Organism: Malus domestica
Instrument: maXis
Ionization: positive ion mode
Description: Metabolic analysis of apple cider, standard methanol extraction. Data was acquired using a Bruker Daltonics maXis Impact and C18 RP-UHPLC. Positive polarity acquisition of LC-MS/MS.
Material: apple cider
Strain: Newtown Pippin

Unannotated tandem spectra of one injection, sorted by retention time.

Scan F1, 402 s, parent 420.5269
{"MZ": [149.0118,131.0009,167.0211,289.9445,98.9777,269.9400], "y": [100,68,58,11,10,10]}

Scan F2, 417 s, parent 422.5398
{"MZ": [149.0117,131.0015,167.0226,415.9747,116.9854,413.9726,112.9968,150.0149,134.9971], "y": [100,82,53,16,15,14,12,12,11]}

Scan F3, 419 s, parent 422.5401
{"MZ": [149.0135,131.0009,167.0227,98.9740,112.9873,125.9927], "y": [100,98,82,34,18,15]}

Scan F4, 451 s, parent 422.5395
{"MZ": [149.0131,130.9999,167.0204,393.9678,138.9862,331.9518], "y": [100,86,32,22,18,16]}

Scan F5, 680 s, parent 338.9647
{"MZ": [135.0022,205.0681,203.0542,132.9872,158.9650,184.9785], "y": [100,13,11,9,8,5]}

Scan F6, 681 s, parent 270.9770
{"MZ": [135.0027,205.0677,134.9796,230.1407,148.0879,184.9780,256.2631], "y": [100,11,5,5,5,5,4]}

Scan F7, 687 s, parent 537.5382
{"MZ": [282.2779,299.3063,283.2807,281.2958,135.0016,129.9875,90.9775,300.3119,184.9784,158.9627,254.2525,226.9497,265.9657,132.9865,179.0337,310.3111], "y": [100,26,26,20,13,8,5,5,5,5,3,3,3,3,2,2]}

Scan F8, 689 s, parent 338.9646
{"MZ": [135.0023,205.0646,203.0529,132.9843,136.0059,337.1005,203.0287], "y": [100,14,13,8,6,5,5]}

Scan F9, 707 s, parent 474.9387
{"MZ": [135.0023,184.9805,473.3426,226.9505,158.9644,132.9899,270.9772,129.9876,296.9945], "y": [100,18,13,11,11,8,7,6,5]}

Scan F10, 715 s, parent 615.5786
{"MZ": [615.5804,135.0017,179.0304], "y": [100,13,7]}

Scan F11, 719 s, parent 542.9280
{"MZ": [135.0022,270.9789,90.9767,184.9795,132.9861,158.9646,136.0066,226.9496,202.9938], "y": [100,35,11,10,9,9,6,6,6]}

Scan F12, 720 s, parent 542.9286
{"MZ": [135.0029,270.9753,184.9829,132.9870,158.9645,129.9860,156.9847,200.9760,136.0072,252.9687], "y": [100,19,11,9,7,5,5,5,4,4]}

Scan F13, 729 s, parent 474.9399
{"MZ": [135.0025,158.9643,270.9795,202.9875,226.9478,200.9527,472.2607], "y": [100,12,10,6,4,4,3]}

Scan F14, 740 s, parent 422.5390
{"MZ": [131.0011,149.0121,167.0230,98.9753,185.0345,415.9706,112.9900,151.0092,289.9426,58.9609,333.9472], "y": [100,96,47,10,9,8,8,8,7,7,7]}

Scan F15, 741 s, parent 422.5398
{"MZ": [149.0115,131.0023,167.0231,98.9752,331.9506,132.0057,86.9773,247.9054,116.9840,247.9311,393.9732,112.9906,82.9808,100.9919], "y": [100,96,58,12,11,9,9,8,7,7,7,7,6,6]}
